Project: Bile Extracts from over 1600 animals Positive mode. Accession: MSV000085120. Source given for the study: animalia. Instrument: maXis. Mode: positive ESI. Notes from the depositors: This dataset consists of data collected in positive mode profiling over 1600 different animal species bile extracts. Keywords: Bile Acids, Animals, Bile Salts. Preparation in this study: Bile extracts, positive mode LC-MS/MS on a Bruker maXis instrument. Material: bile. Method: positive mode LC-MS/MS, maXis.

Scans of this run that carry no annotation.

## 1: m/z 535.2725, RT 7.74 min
m/z 535.269(1000),509.289(478),449.235(340),437.263(277),510.286(190),508.234(185),465.305(130),435.234(130),507.261(117),519.259(107),437.221(91),436.251(88),438.257(88),463.247(78),509.185(74),464.276(71),522.261(65),507.208(64),492.240(62),298.917(61),474.210(60),491.284(58),510.193(58),136.003(55),217.077(54),450.240(54),463.285(52),243.925(51).

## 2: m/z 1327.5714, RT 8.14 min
m/z 675.278(1000),676.280(471),677.281(115),675.134(68),200.949(31),226.947(28),676.140(24),587.252(21).

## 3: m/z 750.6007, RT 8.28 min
m/z 413.264(1000),414.263(268),184.070(139),301.130(95),200.950(46),413.169(45),189.024(43),185.069(41),415.272(38),135.002(37),226.951(33),216.923(28),301.088(27),413.125(25),146.979(23),690.180(23),302.143(22),319.067(21),571.435(21),314.293(21),540.832(20),129.061(20).

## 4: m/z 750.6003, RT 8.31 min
m/z 413.266(1000),184.071(432),414.266(318),226.954(180),414.232(146),135.002(129),158.964(125),413.150(92),185.071(85),200.945(83),264.249(82),190.943(78),270.977(74),412.908(72),301.150(69),216.933(65),226.863(65),748.541(62),249.149(60),524.564(58),358.250(57),216.919(55),344.865(55),748.460(55),167.066(52).

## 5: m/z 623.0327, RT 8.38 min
m/z 540.004(1000),623.033(866),477.985(428),558.015(339),393.970(264),475.993(258),415.969(208),455.984(205),413.988(169),457.979(112),331.953(112),541.008(110),351.958(107),125.992(88),289.942(87),269.941(83),331.930(73),274.934(65),287.942(58),411.989(57),416.955(55),602.018(54),494.001(53),478.991(52),349.965(50),373.966(49),267.944(47),247.936(46).

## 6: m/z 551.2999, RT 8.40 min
m/z 551.299(1000),523.307(128),437.269(65),522.263(57),449.230(56),524.309(46),435.215(35),549.279(34),436.255(29),463.243(26),522.224(25),438.272(19),450.238(18),519.283(17),525.317(16),524.233(15),549.221(11),536.282(11),509.272(10),485.356(10),521.298(8),300.291(8),464.288(8),465.225(8),184.070(8),407.226(8),511.292(7),278.951(7).

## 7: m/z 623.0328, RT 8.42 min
m/z 540.008(1000),623.029(846),477.981(387),558.016(303),455.985(247),393.963(224),475.992(168),557.978(165),415.973(142),413.973(128),541.010(128),331.954(125),226.950(100),457.972(88),329.959(84),309.947(75),351.951(66),477.912(63),353.962(62),291.930(62),478.994(62),373.956(58),269.937(56),311.957(55),289.943(54),266.922(51),287.947(50),413.929(48).

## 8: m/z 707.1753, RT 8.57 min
m/z 707.172(1000),200.955(120),184.075(102),158.960(69),226.953(64),296.907(58),135.003(55),174.960(47),216.925(44),200.931(37),368.887(36),705.517(35),336.919(34),109.104(30),227.938(30),252.880(30),313.297(29),244.983(28),300.880(28),338.324(28),242.847(27),429.347(27),158.989(26),478.857(25).

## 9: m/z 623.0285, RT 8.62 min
m/z 540.010(1000),623.035(860),558.022(455),477.982(395),455.992(330),413.978(254),393.965(242),475.989(236),351.963(226),415.974(196),478.997(162),226.950(128),541.008(124),216.921(121),395.964(110),457.984(105),290.930(88),125.988(86),287.939(86),158.963(80),333.954(72),559.016(71),331.931(69),349.960(69),353.947(63),416.979(60),329.957(59),478.880(59).

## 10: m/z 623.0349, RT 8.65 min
m/z 540.013(1000),623.033(781),477.991(385),475.990(320),558.016(303),455.989(243),415.976(212),351.953(170),393.963(154),226.949(150),413.969(131),216.927(118),331.951(113),373.960(92),541.019(85),559.025(81),394.975(79),269.938(77),287.955(77),539.906(75),158.969(72),457.986(72),292.926(64),496.000(64),309.948(64),208.971(63),289.936(61),288.955(59).

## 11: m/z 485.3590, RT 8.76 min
m/z 485.357(1000),184.889(34),421.285(29),210.847(26),161.064(26),218.928(26).

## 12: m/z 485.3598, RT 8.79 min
m/z 184.886(1000),158.971(419),468.356(329),211.006(324),275.095(311).

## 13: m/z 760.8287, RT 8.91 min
m/z 184.075(1000),226.948(604),216.921(272),185.078(201),420.893(114),200.949(96),354.895(94),352.897(89),176.070(83),158.962(82),184.895(67),239.084(62),336.927(61),135.001(54),284.809(50),284.914(50),421.223(47),218.925(43),243.956(42),227.962(40),569.382(39),128.956(38),162.987(36),435.039(36),181.090(35),269.989(35),297.977(35),480.909(35).

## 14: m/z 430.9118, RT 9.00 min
m/z 158.967(1000),165.092(694),226.954(363),205.123(203),166.096(201),191.106(181),149.099(171),177.097(143),149.080(92),165.056(87),289.219(87),150.101(84),429.381(79),175.116(76),215.138(76),429.340(75),163.112(74),219.138(73),233.140(65),109.081(64),187.113(63),177.123(58),185.887(57),429.313(57),162.065(56),370.184(55),137.088(54),173.101(53).

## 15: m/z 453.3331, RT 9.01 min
m/z 187.036(1000),184.889(110),188.036(101),226.953(35),205.058(32),249.874(32),234.170(31).

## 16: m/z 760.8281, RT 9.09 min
m/z 226.949(1000),184.071(657),216.922(545),200.951(258),218.919(216),135.001(170),352.896(155),294.939(127),421.210(120),216.894(104),158.938(102),420.861(97),244.977(87),158.965(85),420.900(85),295.085(61),200.036(58),422.888(57),179.131(54),302.950(52),353.880(52),354.887(51),354.948(50).

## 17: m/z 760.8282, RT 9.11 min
m/z 226.951(1000),184.072(814),216.923(601),200.954(191),158.963(138),352.899(134),182.889(129),218.923(127),226.912(118),354.899(118),362.936(107),148.939(100),354.838(95),420.887(91),218.904(87),252.861(76),294.946(75),322.897(73),353.875(72),286.969(71),353.913(69),626.478(69),270.971(67),420.845(60),205.129(58),282.844(57),304.812(56).

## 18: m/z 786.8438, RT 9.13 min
m/z 184.073(1000),226.953(195),135.005(129),244.980(117),200.947(110),270.985(108),310.928(94),185.078(87),218.918(82),216.912(80),242.939(80),448.927(64),158.959(62),176.072(59),320.869(54),785.195(45),380.957(42),378.827(41),784.151(40),134.985(40),783.193(40),380.066(35),447.884(35),128.958(34),362.928(33),388.829(33),481.737(33),315.015(33).

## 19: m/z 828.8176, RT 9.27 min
m/z 226.949(1000),200.953(395),216.919(361),352.892(285),420.887(268),158.967(203),218.917(197),184.073(146),158.947(129),362.940(115),362.909(112),488.869(110),354.900(96),270.979(95),294.930(83),422.878(81),135.001(78),336.929(58),310.923(57),222.012(55),227.963(54),232.922(54),641.517(54),362.885(53),420.795(52),431.789(52).

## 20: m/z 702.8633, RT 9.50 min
m/z 226.950(1000),158.964(359),200.953(105),294.945(66),216.917(58),362.919(51),227.965(50),263.011(36),363.931(33),430.914(33),362.866(32),142.923(31),582.882(31),291.144(30),304.987(28),353.968(28),234.001(27),260.959(27),307.989(27),274.929(27),168.005(26),294.899(25),176.067(24),277.217(24),449.220(24).

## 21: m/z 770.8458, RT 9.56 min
m/z 226.950(1000),158.967(179),200.954(133),362.925(82),294.938(81),430.891(65),227.947(61),768.158(56),176.059(48),270.979(42),767.161(41),302.917(36),135.007(34),437.200(33),394.876(32),200.928(31),113.057(30),467.318(30),291.891(29),132.981(29),404.910(29),226.872(27),246.028(27),335.116(27),378.934(27),379.884(27),136.009(26).

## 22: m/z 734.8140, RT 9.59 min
m/z 226.951(1000),200.950(422),158.966(289),135.004(161),270.978(103),394.880(84),227.952(70),430.907(70),336.906(69),216.915(69),244.970(65),338.941(65),337.181(49),321.139(48),120.007(47),328.899(46),260.212(46),518.841(46),533.972(46),226.876(44),430.881(44),598.251(44).

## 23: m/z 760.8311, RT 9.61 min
m/z 226.951(1000),216.921(510),218.920(205),158.962(190),352.896(159),420.886(114),200.955(97),354.888(65),184.075(57),227.957(56),362.936(51),294.944(44),336.927(42),757.588(40),430.917(36),422.876(36),487.034(36),250.000(35),438.902(35),109.062(33),149.133(33),202.981(33),421.196(32),437.189(32),191.154(32),355.089(31),420.842(31),363.928(30).

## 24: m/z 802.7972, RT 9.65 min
m/z 226.949(1000),200.955(327),184.067(313),270.976(232),158.963(218),216.923(183),226.915(169),326.899(144),396.912(116),260.942(113),135.001(89),258.905(86),167.022(71),472.893(71),394.891(63),362.931(61),749.572(58),394.862(55),251.960(54),461.216(54),301.217(53),336.927(53),551.319(53),473.083(52),363.931(51),430.886(51),430.917(51),242.942(50).

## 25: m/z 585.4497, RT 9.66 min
m/z 585.444(1000),176.067(112),244.980(109),226.952(105),158.957(80),529.387(79),135.002(76),184.889(72),311.013(64),200.948(57),530.323(55),243.945(50),530.387(48),529.346(43),120.986(43),132.985(40),252.843(36),583.413(35).

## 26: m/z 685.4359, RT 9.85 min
m/z 685.435(1000).

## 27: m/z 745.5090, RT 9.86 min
m/z 200.953(1000),270.977(282),685.439(274),226.952(271),135.002(176),336.924(151),686.450(108),232.904(105),404.905(89),216.927(81),227.962(81),162.048(75),609.497(65),352.896(61),399.046(54),212.250(53),134.945(48),202.970(48),158.956(47),218.915(46),208.967(45),342.835(45),275.983(42).

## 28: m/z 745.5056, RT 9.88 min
m/z 200.952(1000),226.954(411),270.972(268),135.004(266),685.432(247),336.902(156),158.967(135),686.444(104),686.368(82),270.936(78),336.867(75),232.904(73),404.905(69),184.894(63),218.911(59),335.225(57),158.932(55),164.918(55),234.903(54),190.932(54),216.928(54),268.989(54),105.068(51),227.948(51),268.944(51),487.698(51),269.957(50),287.992(50).

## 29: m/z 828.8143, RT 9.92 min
m/z 226.950(1000),216.922(569),352.896(303),200.952(301),158.967(157),362.938(152),218.917(149),362.901(132),420.868(129),430.901(106),488.866(99),354.909(95),294.938(92),244.984(88),166.102(87),284.909(57),227.018(56),422.866(51),702.949(51),366.890(50),459.144(50),336.930(48),625.878(48).

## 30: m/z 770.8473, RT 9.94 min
m/z 226.951(1000),158.962(189),362.920(166),294.931(81),216.927(73),430.924(58),200.951(50),363.893(40),218.925(35),227.949(34),298.020(27),362.832(27),135.006(26),258.911(23),430.872(22),417.278(22),462.878(20).

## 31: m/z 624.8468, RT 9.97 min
m/z 622.029(1000),226.952(501),216.921(448),623.030(410),540.011(213),158.960(182),218.918(163),557.999(117),621.887(108),476.000(88),477.987(82),393.979(70),541.019(63),559.006(52),351.942(52),243.938(51),362.932(46),185.950(46),135.003(44),158.032(43),148.043(43),158.938(43),373.960(43),282.976(41),200.953(40),142.939(40),167.016(40),283.257(39).

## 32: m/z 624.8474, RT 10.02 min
m/z 622.032(1000),226.949(246),216.921(194),540.013(147),621.944(131),623.026(118),158.959(112),477.995(90),218.916(86),294.935(66),200.951(50),558.018(48),331.948(48),456.002(43),393.969(32),216.885(30),365.145(29),475.983(29),621.852(27),362.928(27),455.959(25),622.905(23),343.267(23),416.937(23),232.918(22),541.013(22),558.984(22),228.945(21).

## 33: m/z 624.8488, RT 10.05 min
m/z 622.030(1000),226.947(476),216.920(336),540.008(203),158.963(194),623.039(191),621.923(93),218.927(91),294.939(72),477.991(67),455.962(66),541.006(65),421.222(53),134.999(52),475.947(51),283.262(46),477.943(46),142.939(43),352.899(43),413.982(43),557.980(42),415.985(41),422.245(40),200.903(38),226.888(38),393.963(38),311.938(37),559.010(37).

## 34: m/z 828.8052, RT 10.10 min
m/z 226.949(1000),216.923(333),158.963(164),362.921(143),420.885(137),352.887(124),422.869(97),135.007(71),218.914(71),200.957(58),430.893(57),184.077(56),284.913(50),294.949(42),354.895(42),490.885(41),166.106(33),227.057(33),540.890(33),352.839(30),624.836(29),608.869(29),252.274(28),618.954(28),231.055(28),348.996(28),488.807(28),217.066(27).

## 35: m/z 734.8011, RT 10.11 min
m/z 226.951(1000),270.976(244),158.965(225),200.948(175),135.000(125),256.969(113),260.947(113),216.915(69),227.955(65),294.923(64),667.099(61),421.223(60),336.920(55),190.917(50),200.911(50),430.892(50),297.930(46),269.965(45).

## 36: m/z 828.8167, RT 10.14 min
m/z 226.950(1000),216.921(250),352.895(188),420.868(127),218.919(116),284.898(80),135.003(74),158.964(74),294.938(74),362.927(73),430.901(70),200.945(69),301.144(56),228.955(56),270.974(50),354.882(44),336.923(41),514.886(40),286.982(39),472.883(35),354.911(34),540.905(33),369.882(31),190.927(31),422.826(30),243.940(30),488.912(30).

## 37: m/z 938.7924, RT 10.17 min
m/z 226.953(1000),362.925(344),270.979(290),158.967(263),464.887(123),216.924(108),462.871(96),498.904(91),404.915(82),200.948(81),135.007(78),270.953(72),328.906(70),394.872(66),488.881(66),362.804(65),430.915(61),270.914(61),336.912(60),528.852(58),363.932(57),294.915(57),269.964(55),532.912(54),241.077(53),406.946(52),218.943(50),227.950(50).

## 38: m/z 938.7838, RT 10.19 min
m/z 226.949(1000),270.974(380),200.957(359),362.929(266),135.006(247),430.909(227),158.966(200),294.944(164),336.924(150),216.923(139),464.921(132),805.555(78),392.870(73),326.902(70),246.014(69),326.030(69),394.875(69),406.948(67),405.936(65),462.881(65),394.913(63),472.914(61),498.864(60),218.898(59),601.012(59),338.950(58),404.927(58),410.870(58).

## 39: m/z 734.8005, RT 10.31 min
m/z 226.950(1000),158.965(368),270.977(263),135.001(259),200.952(159),216.925(132),294.928(99),430.910(86),324.893(72),503.388(66),190.926(64),420.896(64),227.946(63),336.919(55),362.943(53),669.484(47),444.137(45),731.439(45),134.962(44),258.965(44),326.907(44).

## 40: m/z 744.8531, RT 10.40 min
m/z 200.953(1000),270.976(395),135.003(370),226.951(352),336.925(309),216.922(159),158.968(137),404.900(125),232.912(120),200.913(106),268.944(98),269.990(96),158.944(94),164.924(87),336.867(83),606.415(76),201.948(66),164.910(59),541.330(58),242.948(56),184.073(54),406.947(53),442.886(52),607.415(52),95.090(51),210.888(51),336.841(51),166.924(49).

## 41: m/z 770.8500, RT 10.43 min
m/z 226.951(1000),158.964(227),362.922(146),294.938(93),430.914(57),227.952(55),270.981(27),362.863(26),216.922(26).

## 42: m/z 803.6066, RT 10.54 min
m/z 226.953(1000),639.555(673),187.037(427),803.599(301),158.965(269),184.074(248),640.565(211),270.983(205),362.923(185),188.043(123),639.472(114),135.001(111),430.921(105),294.913(96),185.074(78),200.951(78),498.887(74),327.915(72),216.923(71),158.944(69),294.950(66),326.881(64),518.707(60),430.891(57),512.368(55),150.018(54),472.909(54),420.846(53).

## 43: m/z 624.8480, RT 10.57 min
m/z 622.025(1000),226.952(425),216.923(278),158.965(268),539.999(219),623.035(164),621.901(148),200.953(117),218.916(100),558.000(87),477.986(75),475.985(72),393.952(68),415.987(67),413.982(64),135.008(63),455.958(62),621.414(56),270.962(49),287.082(48),147.995(46),309.954(45),622.933(42),415.961(40),433.969(36),184.968(36),421.232(36),351.948(35).

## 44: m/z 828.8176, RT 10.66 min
m/z 226.953(1000),158.964(320),216.923(315),218.913(296),420.880(273),352.896(216),294.939(153),362.915(136),284.967(133),270.978(127),430.883(108),354.902(106),200.957(96),336.894(92),336.922(83),227.948(73),302.850(65),284.910(58),621.403(57),255.975(57),421.249(54),421.877(54).

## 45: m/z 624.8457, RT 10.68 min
m/z 622.026(1000),226.950(588),623.038(371),158.958(261),216.920(261),540.000(250),200.954(165),393.969(161),218.924(99),477.980(98),558.007(98),622.924(85),621.891(82),421.234(73),539.938(65),287.934(55),286.967(54),455.991(54),294.939(53),416.932(53),331.921(52),282.987(51),392.914(49),541.023(48),413.991(47),415.962(46),478.988(45),288.929(43).

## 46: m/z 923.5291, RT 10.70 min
m/z 645.232(1000),226.950(637),646.237(411),551.201(241),923.520(234),645.139(192),362.926(176),430.912(164),789.616(152),647.240(112),158.963(108),645.087(100),569.210(97),336.926(95),627.208(94),647.207(94),646.159(91),595.209(88),243.942(83),270.976(82),448.008(73),525.214(72),647.175(72),595.089(71),597.141(69),627.149(69),586.195(67),628.221(64).

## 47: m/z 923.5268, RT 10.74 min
m/z 226.951(1000),645.230(729),646.233(220),923.514(218),243.944(184),627.211(183),226.917(180),430.917(168),200.955(165),551.209(162),362.926(140),552.227(135),448.936(120),595.192(119),379.914(110),314.998(107),312.041(97),158.962(94),294.935(92),647.224(87),218.924(82),613.195(80),790.603(76),325.203(75),569.211(73),244.976(72),645.095(70),243.920(69).

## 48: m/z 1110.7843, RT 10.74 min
m/z 226.948(1000),430.911(822),362.925(524),498.904(363),566.893(343),158.966(292),702.850(188),294.936(186),226.918(177),270.965(140),634.861(128),226.888(98),906.833(97),770.868(89),298.029(88),135.005(82),472.905(80),566.835(74),420.886(67),200.946(66),509.225(66),243.918(63),176.034(62),432.917(62),501.959(62),702.746(59),474.947(58),227.965(57).

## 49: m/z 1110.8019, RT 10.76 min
m/z 226.950(1000),430.918(652),362.921(381),566.884(287),498.896(267),634.874(197),702.844(161),294.941(158),158.967(123),702.878(117),770.833(103),176.069(95),270.989(89),135.006(85),362.845(62),501.930(62),336.934(60),362.797(56),540.880(56),666.850(55),226.888(55),433.995(55),625.835(54),352.876(53),357.010(50),303.119(49),366.082(49),236.984(49).

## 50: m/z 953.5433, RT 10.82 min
m/z 675.243(1000),953.546(613),676.249(554),587.225(511),643.214(454),226.953(328),588.233(240),270.977(224),644.211(169),677.245(157),675.148(121),675.120(119),135.004(104),615.223(100),571.228(88),200.952(86),589.228(83),572.216(73),362.913(72),643.132(71),515.218(67),647.227(66),569.182(65),406.943(64),570.219(59),542.925(55),587.122(55),584.206(55).

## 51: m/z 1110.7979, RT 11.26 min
m/z 226.951(1000),430.912(960),362.926(507),498.902(380),566.885(315),634.880(210),270.978(168),431.910(166),294.936(151),702.860(120),430.828(117),176.064(108),566.840(103),158.955(98),770.828(96),362.885(77),501.993(74),312.040(72),160.036(67),299.981(67),499.881(67),474.935(65),366.014(62),269.976(61),641.116(57),702.933(55),453.136(54),294.892(53).
